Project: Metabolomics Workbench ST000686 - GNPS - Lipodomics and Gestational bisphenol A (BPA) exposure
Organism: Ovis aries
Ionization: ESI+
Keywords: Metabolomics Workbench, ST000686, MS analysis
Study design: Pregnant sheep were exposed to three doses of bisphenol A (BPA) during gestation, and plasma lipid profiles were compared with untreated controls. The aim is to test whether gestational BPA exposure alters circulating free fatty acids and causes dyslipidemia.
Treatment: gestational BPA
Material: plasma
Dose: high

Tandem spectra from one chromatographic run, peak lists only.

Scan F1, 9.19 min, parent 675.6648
# large (> 20 %)
360.3511, 640.6267
# medium (5–20 %)
675.6640
# small (≤ 5 %)
658.6372

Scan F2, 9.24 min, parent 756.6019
# large (> 20 %)
337.2419, 696.5856, 756.6061
# medium (5–20 %)
355.2525
# small (≤ 5 %)
360.3530, 397.2932, 416.3101, 714.5984

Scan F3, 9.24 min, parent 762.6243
# large (> 20 %)
680.6213
# medium (5–20 %)
184.0727, 702.6041
# small (≤ 5 %)
343.2581

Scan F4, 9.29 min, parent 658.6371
# large (> 20 %)
640.6268, 658.6454
# medium (5–20 %)
360.3511

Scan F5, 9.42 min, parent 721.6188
# large (> 20 %)
721.6224
# medium (5–20 %)
59.0621
# small (≤ 5 %)
397.2727, 451.2179, 580.5375, 595.3392, 719.3166

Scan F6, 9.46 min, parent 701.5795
# large (> 20 %)
701.5811
# small (≤ 5 %)
301.2125, 317.2053, 319.2234, 333.2367, 445.3453, 603.5203, 623.3348, 685.5557

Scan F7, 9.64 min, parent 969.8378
# large (> 20 %)
969.8349
# medium (5–20 %)
184.0724, 934.7966
# small (≤ 5 %)
605.5501, 606.5502, 650.5193, 651.5269, 652.5388, 685.5628, 909.6840, 947.7678

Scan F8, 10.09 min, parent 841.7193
# large (> 20 %)
841.7234
# medium (5–20 %)
599.5032, 837.6910
# small (≤ 5 %)
184.0811, 243.2183, 261.2253, 299.2560, 543.4764, 559.4677, 563.5026, 571.4707, 597.4788, 823.7230, 838.9781

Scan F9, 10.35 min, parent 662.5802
# large (> 20 %)
369.3498, 542.9237
# medium (5–20 %)
243.2129, 293.2101, 294.2097, 367.3328, 370.3532, 525.8980, 602.9726
# small (≤ 5 %)
121.1041, 123.1159, 135.1150, 137.1365, 147.1208, 161.1293, 247.2437, 495.2612, 645.6627

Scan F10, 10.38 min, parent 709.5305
# large (> 20 %)
709.5296
# small (≤ 5 %)
590.5936

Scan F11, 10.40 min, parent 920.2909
# large (> 20 %)
614.8942, 615.8969, 920.2927
# medium (5–20 %)
613.8901
# small (≤ 5 %)
612.8836, 616.8990, 917.3494

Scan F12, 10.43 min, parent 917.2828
# large (> 20 %)
612.8835, 613.8900
# medium (5–20 %)
611.8781, 614.8932
# small (≤ 5 %)
914.3813
